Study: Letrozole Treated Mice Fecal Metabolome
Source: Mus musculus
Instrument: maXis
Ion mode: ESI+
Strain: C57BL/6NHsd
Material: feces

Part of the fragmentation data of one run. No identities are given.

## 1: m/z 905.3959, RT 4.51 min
| m/z | rel. int. |
|---|---|
| 108.052 | 7 |
| 137.056 | 6 |
| 167.073 | 8 |
| 173.091 | 7 |
| 219.270 | 8 |
| 229.154 | 7 |
| 233.080 | 7 |
| 272.035 | 13 |
| 293.140 | 7 |
| 335.224 | 7 |
| 339.673 | 7 |
| 375.190 | 6 |
| 394.223 | 6 |
| 395.321 | 7 |
| 465.245 | 7 |
| 485.167 | 6 |
| 495.166 | 7 |
| 500.182 | 6 |
| 509.202 | 7 |
| 551.337 | 6 |
| 594.327 | 8 |
| 691.624 | 6 |
| 775.297 | 7 |
| 799.056 | 8 |
| 902.431 | 8 |
| 903.333 | 6 |
| 903.390 | 10 |
| 905.393 | 100 |

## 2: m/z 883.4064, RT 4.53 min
| m/z | rel. int. |
|---|---|
| 214.061 | 9 |
| 245.075 | 10 |
| 311.163 | 9 |
| 323.084 | 30 |
| 324.091 | 10 |
| 337.108 | 9 |
| 364.080 | 9 |
| 365.130 | 9 |
| 371.254 | 14 |
| 424.238 | 10 |
| 427.275 | 9 |
| 439.179 | 14 |
| 440.191 | 18 |
| 467.128 | 9 |
| 487.215 | 9 |
| 493.192 | 11 |
| 512.277 | 13 |
| 541.734 | 9 |
| 589.243 | 11 |
| 617.247 | 100 |
| 618.243 | 45 |
| 620.251 | 12 |
| 713.733 | 11 |
| 725.190 | 9 |
| 754.216 | 10 |
| 772.100 | 10 |
| 783.165 | 9 |
| 883.411 | 15 |

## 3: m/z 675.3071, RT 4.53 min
| m/z | rel. int. |
|---|---|
| 105.030 | 6 |
| 149.056 | 20 |
| 163.071 | 31 |
| 164.077 | 7 |
| 180.100 | 39 |
| 337.102 | 48 |
| 343.153 | 6 |
| 365.135 | 100 |
| 383.125 | 59 |
| 384.121 | 8 |
| 385.132 | 5 |
| 471.261 | 4 |
| 625.304 | 4 |
| 675.305 | 4 |

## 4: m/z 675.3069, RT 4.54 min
| m/z | rel. int. |
|---|---|
| 149.057 | 16 |
| 163.072 | 42 |
| 164.072 | 7 |
| 180.099 | 43 |
| 337.102 | 53 |
| 345.171 | 5 |
| 365.134 | 100 |
| 383.126 | 35 |
| 384.125 | 13 |
| 470.262 | 9 |

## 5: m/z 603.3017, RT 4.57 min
| m/z | rel. int. |
|---|---|
| 116.063 | 12 |
| 182.074 | 11 |
| 183.078 | 9 |
| 199.181 | 18 |
| 200.090 | 16 |
| 227.101 | 23 |
| 227.172 | 21 |
| 228.085 | 17 |
| 235.045 | 8 |
| 263.135 | 73 |
| 264.141 | 22 |
| 273.233 | 10 |
| 291.151 | 12 |
| 293.133 | 10 |
| 295.166 | 16 |
| 313.175 | 100 |
| 314.177 | 12 |
| 315.179 | 12 |
| 323.162 | 13 |
| 337.100 | 8 |
| 337.133 | 9 |
| 341.173 | 20 |
| 346.121 | 8 |
| 365.134 | 11 |
| 371.076 | 8 |
| 373.665 | 8 |
| 433.216 | 8 |
| 462.206 | 8 |

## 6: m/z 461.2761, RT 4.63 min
| m/z | rel. int. |
|---|---|
| 133.099 | 5 |
| 144.056 | 5 |
| 149.057 | 5 |
| 154.123 | 4 |
| 156.097 | 6 |
| 158.111 | 5 |
| 169.096 | 5 |
| 170.112 | 6 |
| 195.036 | 4 |
| 199.110 | 8 |
| 215.176 | 6 |
| 235.103 | 4 |
| 261.035 | 5 |
| 296.253 | 5 |
| 319.170 | 5 |
| 334.117 | 4 |
| 339.186 | 6 |
| 345.093 | 4 |
| 347.157 | 4 |
| 370.074 | 4 |
| 382.231 | 4 |
| 389.251 | 100 |
| 390.250 | 24 |
| 411.904 | 5 |
| 414.285 | 6 |
| 443.297 | 5 |
| 459.287 | 7 |
| 461.272 | 37 |

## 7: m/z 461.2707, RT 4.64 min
| m/z | rel. int. |
|---|---|
| 157.096 | 5 |
| 285.130 | 4 |
| 389.249 | 100 |
| 390.249 | 19 |
| 390.316 | 4 |
| 391.249 | 4 |
| 459.282 | 6 |
| 461.271 | 79 |

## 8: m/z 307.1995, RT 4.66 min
| m/z | rel. int. |
|---|---|
| 107.068 | 9 |
| 108.075 | 8 |
| 109.083 | 9 |
| 119.081 | 10 |
| 120.078 | 4 |
| 122.092 | 100 |
| 123.094 | 10 |
| 136.108 | 10 |
| 164.103 | 17 |
| 182.114 | 40 |
| 183.116 | 6 |
| 247.186 | 4 |

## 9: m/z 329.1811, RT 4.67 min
| m/z | rel. int. |
|---|---|
| 105.030 | 71 |
| 122.068 | 4 |
| 123.111 | 4 |
| 145.024 | 5 |
| 149.056 | 100 |
| 153.046 | 5 |
| 162.097 | 5 |
| 165.033 | 5 |
| 167.080 | 4 |
| 175.151 | 5 |
| 179.030 | 5 |
| 189.033 | 4 |
| 189.088 | 12 |
| 197.124 | 4 |
| 222.134 | 5 |
| 237.158 | 5 |
| 253.187 | 5 |
| 283.165 | 6 |
| 303.017 | 5 |

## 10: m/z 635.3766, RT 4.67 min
| m/z | rel. int. |
|---|---|
| 120.074 | 9 |
| 177.056 | 6 |
| 180.092 | 6 |
| 183.054 | 7 |
| 187.142 | 7 |
| 259.113 | 6 |
| 264.120 | 38 |
| 271.205 | 8 |
| 273.071 | 6 |
| 294.142 | 7 |
| 323.144 | 6 |
| 329.184 | 100 |
| 330.182 | 22 |
| 331.190 | 9 |
| 337.102 | 29 |
| 351.083 | 6 |
| 365.132 | 21 |
| 377.206 | 16 |
| 405.201 | 9 |
| 411.182 | 6 |
| 427.244 | 11 |
| 431.260 | 7 |
| 441.171 | 6 |
| 444.157 | 6 |
| 502.073 | 7 |
| 505.298 | 6 |
| 521.265 | 7 |
| 633.299 | 6 |

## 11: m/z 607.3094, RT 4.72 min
| m/z | rel. int. |
|---|---|
| 124.076 | 7 |
| 164.060 | 4 |
| 180.099 | 100 |
| 182.078 | 7 |
| 287.137 | 5 |
| 291.152 | 7 |
| 293.132 | 5 |
| 295.156 | 4 |
| 301.160 | 9 |
| 303.167 | 45 |
| 304.173 | 7 |
| 337.102 | 16 |
| 338.101 | 8 |
| 365.131 | 9 |
| 380.283 | 4 |
| 411.250 | 6 |
| 466.778 | 4 |
| 482.230 | 10 |
| 483.230 | 6 |
| 541.235 | 4 |
| 585.192 | 4 |

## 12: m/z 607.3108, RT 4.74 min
| m/z | rel. int. |
|---|---|
| 84.041 | 12 |
| 84.080 | 12 |
| 95.061 | 9 |
| 95.074 | 10 |
| 99.081 | 9 |
| 120.076 | 14 |
| 124.069 | 10 |
| 173.099 | 10 |
| 180.099 | 100 |
| 181.100 | 9 |
| 209.048 | 10 |
| 229.144 | 9 |
| 236.128 | 15 |
| 259.175 | 10 |
| 265.172 | 23 |
| 291.157 | 32 |
| 292.073 | 10 |
| 295.144 | 18 |
| 303.169 | 30 |
| 337.103 | 42 |
| 345.689 | 10 |
| 349.220 | 11 |
| 365.130 | 36 |
| 366.143 | 10 |
| 376.192 | 9 |
| 396.720 | 9 |
| 400.753 | 11 |
| 429.267 | 17 |

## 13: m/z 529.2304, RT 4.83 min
| m/z | rel. int. |
|---|---|
| 142.935 | 21 |
| 213.160 | 13 |
| 355.259 | 20 |
| 377.230 | 43 |
| 378.231 | 19 |
| 393.212 | 46 |
| 395.241 | 54 |
| 396.244 | 15 |
| 411.224 | 35 |
| 412.220 | 19 |
| 413.256 | 36 |
| 414.258 | 12 |
| 415.218 | 11 |
| 415.328 | 12 |
| 429.229 | 26 |
| 430.231 | 17 |
| 431.260 | 54 |
| 432.260 | 22 |
| 447.240 | 20 |
| 475.205 | 16 |
| 493.212 | 80 |
| 494.219 | 19 |
| 495.202 | 13 |
| 511.220 | 100 |
| 512.220 | 26 |
| 513.213 | 17 |
| 527.192 | 23 |
| 529.228 | 24 |

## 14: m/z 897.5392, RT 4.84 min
| m/z | rel. int. |
|---|---|
| 241.152 | 5 |
| 261.164 | 4 |
| 280.146 | 4 |
| 293.214 | 5 |
| 295.224 | 10 |
| 313.233 | 7 |
| 355.261 | 95 |
| 356.266 | 21 |
| 357.280 | 4 |
| 371.263 | 8 |
| 373.271 | 100 |
| 374.273 | 36 |
| 375.276 | 5 |
| 389.271 | 7 |
| 391.282 | 12 |
| 409.176 | 6 |
| 411.251 | 4 |
| 413.265 | 8 |
| 414.235 | 4 |
| 645.194 | 5 |
| 654.814 | 5 |
| 693.548 | 4 |
| 724.216 | 5 |
| 895.340 | 5 |

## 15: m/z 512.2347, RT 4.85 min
| m/z | rel. int. |
|---|---|
| 413.264 | 100 |
| 414.268 | 44 |
| 415.267 | 8 |
| 431.273 | 18 |

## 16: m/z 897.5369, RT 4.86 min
| m/z | rel. int. |
|---|---|
| 173.131 | 7 |
| 220.082 | 7 |
| 227.152 | 6 |
| 235.171 | 8 |
| 279.132 | 6 |
| 293.151 | 8 |
| 345.052 | 6 |
| 353.248 | 10 |
| 355.261 | 57 |
| 356.258 | 21 |
| 371.256 | 13 |
| 373.273 | 100 |
| 374.275 | 13 |
| 383.109 | 7 |
| 389.266 | 15 |
| 411.197 | 10 |
| 413.259 | 24 |
| 414.265 | 8 |
| 448.768 | 7 |
| 496.275 | 6 |
| 498.729 | 6 |
| 517.291 | 8 |
| 520.304 | 8 |
| 533.211 | 8 |
| 583.229 | 9 |
| 593.249 | 7 |
| 611.091 | 7 |
| 685.802 | 6 |

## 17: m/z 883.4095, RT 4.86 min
| m/z | rel. int. |
|---|---|
| 189.105 | 11 |
| 208.118 | 11 |
| 250.149 | 13 |
| 293.146 | 23 |
| 294.153 | 10 |
| 325.101 | 13 |
| 351.085 | 55 |
| 355.079 | 10 |
| 355.257 | 20 |
| 365.141 | 13 |
| 373.273 | 39 |
| 374.273 | 10 |
| 377.231 | 12 |
| 395.212 | 12 |
| 399.181 | 12 |
| 399.260 | 11 |
| 405.125 | 10 |
| 439.188 | 10 |
| 455.158 | 12 |
| 487.306 | 22 |
| 490.287 | 10 |
| 592.286 | 9 |
| 594.173 | 10 |
| 617.253 | 66 |
| 618.264 | 21 |
| 651.214 | 11 |
| 783.375 | 12 |
| 883.407 | 100 |

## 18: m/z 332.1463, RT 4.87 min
| m/z | rel. int. |
|---|---|
| 105.029 | 76 |
| 149.056 | 100 |
| 150.059 | 10 |

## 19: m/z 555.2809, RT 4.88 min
| m/z | rel. int. |
|---|---|
| 109.096 | 10 |
| 112.074 | 11 |
| 120.076 | 21 |
| 134.058 | 16 |
| 135.048 | 9 |
| 136.115 | 10 |
| 162.050 | 100 |
| 180.061 | 11 |
| 181.094 | 10 |
| 213.162 | 14 |
| 217.079 | 10 |
| 231.111 | 42 |
| 241.112 | 12 |
| 247.144 | 9 |
| 285.157 | 10 |
| 286.175 | 10 |
| 297.195 | 9 |
| 321.224 | 11 |
| 337.103 | 15 |
| 339.679 | 10 |
| 354.131 | 9 |
| 455.309 | 20 |
| 457.133 | 9 |
| 457.332 | 29 |
| 519.252 | 9 |
| 536.234 | 12 |
| 537.344 | 9 |
| 553.323 | 9 |

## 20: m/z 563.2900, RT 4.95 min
| m/z | rel. int. |
|---|---|
| 116.065 | 16 |
| 120.076 | 18 |
| 139.082 | 13 |
| 169.130 | 13 |
| 181.133 | 26 |
| 201.132 | 10 |
| 209.122 | 17 |
| 213.164 | 22 |
| 225.157 | 100 |
| 226.159 | 18 |
| 227.143 | 11 |
| 253.149 | 58 |
| 254.153 | 10 |
| 257.151 | 13 |
| 263.138 | 40 |
| 273.160 | 28 |
| 301.149 | 13 |
| 337.107 | 17 |
| 337.242 | 13 |
| 365.135 | 12 |
| 411.222 | 14 |
| 413.299 | 24 |
| 428.305 | 16 |
| 429.304 | 20 |
| 431.324 | 12 |
| 481.248 | 11 |
| 561.334 | 12 |
| 563.285 | 12 |

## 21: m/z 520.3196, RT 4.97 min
| m/z | rel. int. |
|---|---|
| 447.290 | 100 |
| 448.295 | 20 |
| 520.314 | 40 |

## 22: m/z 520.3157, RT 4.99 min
| m/z | rel. int. |
|---|---|
| 447.292 | 100 |
| 448.294 | 24 |
| 520.315 | 32 |

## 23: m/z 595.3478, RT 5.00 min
| m/z | rel. int. |
|---|---|
| 124.071 | 12 |
| 139.111 | 7 |
| 153.106 | 14 |
| 188.089 | 11 |
| 269.072 | 7 |
| 301.102 | 7 |
| 325.197 | 8 |
| 337.104 | 16 |
| 338.106 | 10 |
| 343.169 | 10 |
| 344.168 | 32 |
| 345.178 | 64 |
| 346.181 | 9 |
| 355.250 | 12 |
| 365.133 | 35 |
| 366.140 | 9 |
| 390.199 | 7 |
| 435.279 | 7 |
| 451.237 | 7 |
| 469.267 | 7 |
| 470.263 | 100 |
| 471.276 | 23 |
| 477.167 | 7 |
| 537.248 | 8 |
| 578.385 | 7 |
| 593.321 | 12 |
| 593.377 | 7 |
| 595.348 | 82 |

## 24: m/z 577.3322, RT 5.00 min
| m/z | rel. int. |
|---|---|
| 111.076 | 11 |
| 116.065 | 10 |
| 156.032 | 10 |
| 180.096 | 12 |
| 188.054 | 11 |
| 203.069 | 11 |
| 206.117 | 15 |
| 224.065 | 10 |
| 242.981 | 11 |
| 251.084 | 9 |
| 254.157 | 10 |
| 258.115 | 10 |
| 263.156 | 20 |
| 321.077 | 12 |
| 337.106 | 36 |
| 338.106 | 12 |
| 355.260 | 14 |
| 365.134 | 30 |
| 366.135 | 14 |
| 405.663 | 10 |
| 494.367 | 11 |
| 501.664 | 10 |
| 503.001 | 10 |
| 557.659 | 10 |
| 558.300 | 10 |
| 559.301 | 10 |
| 575.310 | 11 |
| 577.332 | 100 |

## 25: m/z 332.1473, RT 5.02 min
| m/z | rel. int. |
|---|---|
| 105.029 | 60 |
| 106.031 | 9 |
| 149.056 | 100 |
| 150.058 | 14 |

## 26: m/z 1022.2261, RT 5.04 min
| m/z | rel. int. |
|---|---|
| 355.260 | 36 |
| 356.262 | 8 |
| 373.271 | 100 |
| 374.274 | 26 |
| 391.282 | 61 |
| 392.285 | 16 |
| 409.293 | 25 |
| 410.298 | 7 |
| 817.580 | 88 |
| 818.584 | 46 |
| 819.584 | 13 |

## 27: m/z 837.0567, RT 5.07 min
| m/z | rel. int. |
|---|---|
| 355.260 | 6 |
| 373.272 | 18 |
| 374.272 | 6 |
| 391.281 | 5 |
| 426.319 | 25 |
| 427.325 | 5 |
| 429.261 | 6 |
| 431.274 | 100 |
| 432.279 | 20 |
| 449.284 | 7 |
| 632.410 | 7 |
| 632.908 | 8 |

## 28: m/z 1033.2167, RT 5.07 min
| m/z | rel. int. |
|---|---|
| 355.257 | 37 |
| 373.272 | 100 |
| 374.272 | 18 |
| 389.263 | 11 |
| 390.270 | 9 |
| 391.286 | 29 |
| 407.268 | 11 |
| 431.274 | 35 |
| 432.278 | 10 |
| 623.924 | 9 |
| 624.418 | 17 |
| 624.923 | 31 |
| 627.389 | 8 |
| 628.270 | 8 |
| 722.469 | 8 |
| 816.806 | 9 |
| 817.595 | 15 |
| 818.579 | 21 |
| 819.576 | 9 |
| 824.186 | 8 |
| 828.555 | 15 |
| 828.599 | 10 |
| 829.043 | 11 |
| 829.569 | 16 |
| 830.083 | 12 |
| 839.569 | 27 |
| 840.598 | 13 |
| 841.548 | 12 |

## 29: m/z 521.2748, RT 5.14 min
| m/z | rel. int. |
|---|---|
| 120.077 | 27 |
| 130.061 | 16 |
| 145.078 | 18 |
| 148.002 | 100 |
| 161.130 | 16 |
| 169.128 | 14 |
| 171.089 | 23 |
| 181.096 | 19 |
| 197.103 | 36 |
| 197.125 | 20 |
| 215.112 | 54 |
| 216.119 | 18 |
| 227.151 | 18 |
| 229.153 | 15 |
| 328.202 | 44 |
| 339.266 | 14 |
| 397.272 | 20 |
| 445.239 | 14 |
| 447.292 | 40 |
| 448.290 | 20 |
| 463.232 | 18 |
| 465.291 | 30 |
| 467.271 | 14 |
| 486.270 | 43 |
| 487.265 | 14 |
| 504.277 | 30 |
| 505.279 | 14 |
| 519.306 | 16 |

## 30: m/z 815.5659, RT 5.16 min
| m/z | rel. int. |
|---|---|
| 121.098 | 13 |
| 243.138 | 16 |
| 245.133 | 9 |
| 271.164 | 11 |
| 309.249 | 8 |
| 311.208 | 8 |
| 325.135 | 8 |
| 329.142 | 9 |
| 335.237 | 18 |
| 337.253 | 9 |
| 353.245 | 86 |
| 354.251 | 34 |
| 355.263 | 85 |
| 356.265 | 22 |
| 371.258 | 52 |
| 372.259 | 24 |
| 373.270 | 81 |
| 374.282 | 9 |
| 389.268 | 100 |
| 390.273 | 14 |
| 390.301 | 9 |
| 391.285 | 13 |
| 407.278 | 66 |
| 408.280 | 12 |
| 427.277 | 9 |
| 445.699 | 9 |
| 465.292 | 10 |
| 512.274 | 39 |

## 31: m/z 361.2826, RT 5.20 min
| m/z | rel. int. |
|---|---|
| 105.030 | 100 |
| 105.065 | 10 |
| 106.034 | 11 |
| 121.098 | 4 |
| 123.080 | 7 |
| 163.071 | 55 |
| 163.098 | 5 |
| 164.076 | 9 |
| 199.139 | 7 |
| 201.041 | 4 |
| 324.282 | 10 |
| 344.260 | 4 |

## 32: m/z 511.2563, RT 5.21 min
| m/z | rel. int. |
|---|---|
| 82.059 | 5 |
| 150.128 | 5 |
| 159.109 | 5 |
| 163.107 | 5 |
| 189.126 | 5 |
| 203.171 | 4 |
| 337.249 | 6 |
| 355.260 | 18 |
| 393.207 | 5 |
| 411.214 | 15 |
| 412.218 | 4 |
| 413.249 | 6 |
| 429.228 | 39 |
| 430.229 | 7 |
| 445.223 | 9 |
| 447.179 | 4 |
| 447.240 | 100 |
| 448.246 | 26 |
| 465.249 | 91 |
| 466.258 | 34 |
| 467.260 | 14 |
| 483.262 | 57 |
| 484.260 | 13 |
| 485.262 | 9 |
| 509.361 | 4 |
| 511.260 | 18 |

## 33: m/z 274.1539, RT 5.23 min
| m/z | rel. int. |
|---|---|
| 95.079 | 38 |
| 107.082 | 24 |
| 133.099 | 24 |
| 143.085 | 21 |
| 145.096 | 21 |
| 147.069 | 22 |
| 147.114 | 19 |
| 151.076 | 18 |
| 155.073 | 19 |
| 159.111 | 41 |
| 161.127 | 26 |
| 165.005 | 28 |
| 172.082 | 43 |
| 173.127 | 23 |
| 175.022 | 26 |
| 185.094 | 31 |
| 190.089 | 24 |
| 195.093 | 20 |
| 197.106 | 37 |
| 197.131 | 22 |
| 205.048 | 18 |
| 206.115 | 100 |
| 215.117 | 89 |
| 223.109 | 19 |
| 224.120 | 91 |
| 241.196 | 20 |
| 251.177 | 23 |
| 269.100 | 19 |

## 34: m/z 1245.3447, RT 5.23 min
| m/z | rel. int. |
|---|---|
| 426.320 | 11 |
| 427.332 | 5 |
| 431.271 | 15 |
| 632.411 | 14 |
| 632.917 | 5 |
| 817.579 | 10 |
| 835.550 | 9 |
| 836.046 | 5 |
| 836.552 | 85 |
| 837.054 | 100 |
| 837.555 | 49 |
| 838.059 | 21 |
| 838.556 | 11 |
| 839.070 | 4 |
| 839.560 | 33 |
| 840.567 | 19 |
| 841.571 | 5 |
| 1040.702 | 6 |

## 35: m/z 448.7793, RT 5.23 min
| m/z | rel. int. |
|---|---|
| 95.081 | 6 |
| 121.095 | 6 |
| 159.113 | 18 |
| 161.129 | 6 |
| 209.151 | 6 |
| 235.162 | 6 |
| 255.210 | 6 |
| 337.247 | 12 |
| 353.242 | 7 |
| 355.260 | 52 |
| 356.262 | 23 |
| 373.272 | 33 |
| 410.256 | 13 |
| 410.760 | 9 |
| 411.214 | 11 |
| 411.771 | 6 |
| 419.261 | 18 |
| 428.263 | 15 |
| 428.766 | 9 |
| 429.230 | 50 |
| 430.233 | 9 |
| 431.268 | 25 |
| 432.282 | 7 |
| 437.268 | 24 |
| 437.777 | 8 |
| 446.277 | 46 |
| 446.785 | 18 |
| 447.240 | 100 |

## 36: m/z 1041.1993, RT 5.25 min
| m/z | rel. int. |
|---|---|
| 229.139 | 4 |
| 355.269 | 8 |
| 391.283 | 13 |
| 431.277 | 7 |
| 562.744 | 6 |
| 605.392 | 5 |
| 610.299 | 5 |
| 620.306 | 4 |
| 629.348 | 5 |
| 631.915 | 5 |
| 632.413 | 100 |
| 632.912 | 93 |
| 633.415 | 64 |
| 633.915 | 13 |
| 635.303 | 5 |
| 652.409 | 5 |
| 810.444 | 5 |
| 835.544 | 18 |
| 836.474 | 5 |
| 836.553 | 97 |
| 837.055 | 88 |
| 837.564 | 62 |
| 838.070 | 21 |
| 838.550 | 15 |
| 839.565 | 11 |
| 840.054 | 7 |
| 847.523 | 5 |
| 1039.560 | 5 |

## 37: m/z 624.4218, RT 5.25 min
| m/z | rel. int. |
|---|---|
| 175.142 | 7 |
| 309.199 | 37 |
| 310.200 | 9 |
| 337.101 | 23 |
| 337.251 | 13 |
| 355.259 | 51 |
| 356.264 | 15 |
| 359.265 | 7 |
| 365.135 | 12 |
| 371.259 | 10 |
| 373.271 | 42 |
| 374.276 | 8 |
| 391.281 | 28 |
| 392.288 | 7 |
| 420.272 | 8 |
| 431.275 | 13 |
| 465.251 | 6 |
| 550.868 | 7 |
| 588.939 | 6 |
| 597.410 | 19 |
| 597.907 | 17 |
| 598.410 | 20 |
| 606.913 | 18 |
| 607.905 | 6 |
| 607.938 | 7 |
| 622.037 | 12 |
| 622.414 | 8 |
| 624.417 | 100 |

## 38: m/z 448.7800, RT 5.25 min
| m/z | rel. int. |
|---|---|
| 159.114 | 8 |
| 161.129 | 15 |
| 173.130 | 7 |
| 195.137 | 6 |
| 213.158 | 10 |
| 273.189 | 6 |
| 337.251 | 16 |
| 339.254 | 9 |
| 355.261 | 65 |
| 356.268 | 13 |
| 373.272 | 38 |
| 410.256 | 27 |
| 410.748 | 9 |
| 411.210 | 10 |
| 412.222 | 8 |
| 419.267 | 8 |
| 419.762 | 7 |
| 428.267 | 9 |
| 428.762 | 10 |
| 429.230 | 41 |
| 430.236 | 20 |
| 431.272 | 56 |
| 432.278 | 13 |
| 437.276 | 20 |
| 437.776 | 9 |
| 446.274 | 48 |
| 446.778 | 20 |
| 447.240 | 100 |

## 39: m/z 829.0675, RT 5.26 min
| m/z | rel. int. |
|---|---|
| 337.108 | 16 |
| 353.237 | 13 |
| 355.262 | 14 |
| 356.259 | 15 |
| 371.259 | 16 |
| 373.201 | 20 |
| 373.268 | 29 |
| 387.243 | 12 |
| 389.267 | 14 |
| 391.283 | 27 |
| 403.829 | 12 |
| 404.274 | 13 |
| 407.278 | 12 |
| 409.288 | 13 |
| 421.161 | 16 |
| 422.166 | 15 |
| 424.304 | 15 |
| 426.313 | 23 |
| 427.315 | 17 |
| 597.901 | 13 |
| 606.919 | 13 |
| 624.421 | 100 |
| 624.925 | 88 |
| 625.425 | 74 |
| 625.923 | 50 |
| 626.419 | 14 |
| 632.415 | 11 |
| 632.897 | 17 |

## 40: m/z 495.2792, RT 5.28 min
| m/z | rel. int. |
|---|---|
| 147.078 | 9 |
| 151.069 | 10 |
| 183.112 | 9 |
| 189.123 | 9 |
| 199.125 | 9 |
| 253.077 | 10 |
| 284.180 | 9 |
| 355.266 | 13 |
| 365.217 | 15 |
| 395.252 | 11 |
| 396.246 | 16 |
| 397.227 | 15 |
| 413.255 | 29 |
| 419.251 | 10 |
| 429.231 | 10 |
| 431.263 | 100 |
| 432.269 | 28 |
| 433.268 | 10 |
| 447.243 | 23 |
| 449.212 | 9 |
| 449.274 | 64 |
| 450.275 | 24 |
| 451.272 | 17 |
| 465.253 | 55 |
| 477.267 | 30 |
| 478.265 | 20 |
| 483.261 | 24 |
| 495.276 | 100 |

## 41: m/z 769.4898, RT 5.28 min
| m/z | rel. int. |
|---|---|
| 95.080 | 7 |
| 109.094 | 6 |
| 123.112 | 6 |
| 137.128 | 7 |
| 145.099 | 5 |
| 159.116 | 5 |
| 173.129 | 4 |
| 205.169 | 4 |
| 209.157 | 5 |
| 223.169 | 8 |
| 279.229 | 100 |
| 280.237 | 14 |
| 337.252 | 4 |
| 355.257 | 14 |
| 365.134 | 21 |
| 373.265 | 10 |
| 391.290 | 6 |
| 431.267 | 11 |
| 460.138 | 4 |
| 703.318 | 4 |

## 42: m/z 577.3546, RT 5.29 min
| m/z | rel. int. |
|---|---|
| 131.067 | 2 |
| 267.111 | 1 |
| 295.190 | 2 |
| 337.101 | 4 |
| 365.135 | 2 |
| 505.332 | 28 |
| 506.336 | 7 |
| 577.354 | 100 |

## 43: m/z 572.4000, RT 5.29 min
| m/z | rel. int. |
|---|---|
| 103.068 | 8 |
| 131.065 | 100 |
| 132.070 | 16 |
| 135.119 | 8 |
| 184.144 | 8 |
| 196.094 | 7 |
| 200.102 | 7 |
| 211.129 | 7 |
| 215.102 | 7 |
| 218.146 | 7 |
| 218.172 | 7 |
| 269.192 | 7 |
| 315.054 | 9 |
| 315.342 | 9 |
| 338.245 | 10 |
| 343.194 | 13 |
| 363.047 | 7 |
| 363.228 | 8 |
| 365.120 | 10 |
| 369.118 | 8 |
| 381.237 | 7 |
| 397.236 | 8 |
| 442.753 | 7 |
| 447.229 | 8 |
| 486.324 | 9 |
| 537.254 | 8 |
| 549.134 | 7 |
| 555.296 | 8 |

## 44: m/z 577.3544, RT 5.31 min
| m/z | rel. int. |
|---|---|
| 263.159 | 2 |
| 337.106 | 4 |
| 365.133 | 2 |
| 505.333 | 45 |
| 506.333 | 8 |
| 577.356 | 100 |

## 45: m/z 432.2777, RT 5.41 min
| m/z | rel. int. |
|---|---|
| 107.079 | 8 |
| 123.113 | 7 |
| 143.083 | 8 |
| 145.088 | 8 |
| 157.098 | 12 |
| 162.126 | 8 |
| 172.117 | 8 |
| 175.127 | 7 |
| 185.122 | 8 |
| 192.100 | 10 |
| 201.130 | 7 |
| 209.121 | 11 |
| 211.118 | 7 |
| 211.145 | 9 |
| 252.094 | 8 |
| 254.211 | 13 |
| 264.147 | 9 |
| 265.149 | 7 |
| 283.246 | 7 |
| 351.296 | 8 |
| 353.213 | 8 |
| 355.259 | 10 |
| 356.269 | 12 |
| 359.100 | 7 |
| 414.270 | 7 |
| 429.259 | 16 |
| 430.260 | 11 |
| 432.282 | 100 |

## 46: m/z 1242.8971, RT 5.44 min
| m/z | rel. int. |
|---|---|
| 355.266 | 8 |
| 373.271 | 19 |
| 374.276 | 5 |
| 391.285 | 4 |
| 424.299 | 9 |
| 425.302 | 4 |
| 426.320 | 73 |
| 427.325 | 11 |
| 429.261 | 18 |
| 431.275 | 45 |
| 432.276 | 14 |
| 449.283 | 10 |
| 632.915 | 4 |
| 799.566 | 6 |
| 817.582 | 100 |
| 818.582 | 56 |
| 819.590 | 20 |
| 834.609 | 34 |
| 835.522 | 4 |
| 835.612 | 21 |
| 836.612 | 6 |
| 837.544 | 20 |
| 838.546 | 8 |
| 839.562 | 23 |
| 840.563 | 6 |

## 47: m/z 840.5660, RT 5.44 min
| m/z | rel. int. |
|---|---|
| 356.265 | 4 |
| 373.271 | 5 |
| 374.274 | 4 |
| 429.259 | 13 |
| 430.263 | 6 |
| 431.274 | 100 |
| 432.278 | 32 |
| 449.285 | 11 |

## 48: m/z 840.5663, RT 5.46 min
| m/z | rel. int. |
|---|---|
| 356.268 | 4 |
| 373.272 | 5 |
| 429.254 | 8 |
| 430.261 | 4 |
| 431.274 | 100 |
| 432.278 | 32 |
| 433.281 | 6 |
| 449.287 | 12 |

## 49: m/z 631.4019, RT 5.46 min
| m/z | rel. int. |
|---|---|
| 131.066 | 21 |
| 280.228 | 6 |
| 337.101 | 12 |
| 355.260 | 100 |
| 356.272 | 20 |
| 372.275 | 7 |
| 373.272 | 10 |
| 378.120 | 7 |
| 390.271 | 15 |
| 401.244 | 10 |
| 410.261 | 12 |
| 418.253 | 7 |
| 419.257 | 7 |
| 427.257 | 9 |
| 428.261 | 7 |
| 428.777 | 6 |
| 438.279 | 7 |
| 447.236 | 9 |
| 463.228 | 8 |
| 465.245 | 23 |
| 466.252 | 11 |
| 483.255 | 12 |
| 604.381 | 6 |
| 612.380 | 10 |
| 622.902 | 6 |
| 629.381 | 11 |
| 629.892 | 9 |
| 631.407 | 13 |

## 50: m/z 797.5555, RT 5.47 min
| m/z | rel. int. |
|---|---|
| 155.101 | 6 |
| 163.104 | 6 |
| 213.167 | 6 |
| 263.129 | 5 |
| 307.232 | 4 |
| 325.102 | 5 |
| 335.232 | 5 |
| 337.099 | 5 |
| 337.249 | 6 |
| 353.242 | 13 |
| 355.261 | 100 |
| 356.264 | 25 |
| 358.134 | 5 |
| 367.120 | 4 |
| 371.252 | 5 |
| 373.270 | 45 |
| 374.267 | 12 |
| 385.186 | 5 |
| 385.218 | 6 |
| 389.266 | 45 |
| 390.272 | 7 |
| 391.205 | 7 |
| 393.758 | 5 |
| 421.239 | 5 |
| 429.259 | 5 |
| 595.651 | 6 |
| 604.217 | 4 |
| 795.401 | 7 |

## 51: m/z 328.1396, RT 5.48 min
| m/z | rel. int. |
|---|---|
| 95.080 | 14 |
| 149.058 | 25 |
| 196.067 | 9 |
| 208.100 | 11 |
| 215.096 | 9 |
| 221.103 | 13 |
| 225.161 | 9 |
| 227.104 | 17 |
| 229.104 | 19 |
| 232.105 | 17 |
| 236.182 | 9 |
| 238.110 | 41 |
| 239.113 | 8 |
| 245.116 | 26 |
| 252.125 | 12 |
| 257.113 | 23 |
| 258.113 | 9 |
| 266.116 | 12 |
| 268.120 | 62 |
| 269.114 | 9 |
| 275.129 | 28 |
| 278.128 | 8 |
| 280.115 | 16 |
| 287.117 | 11 |
| 288.129 | 8 |
| 289.123 | 20 |
| 298.126 | 100 |
| 310.119 | 8 |
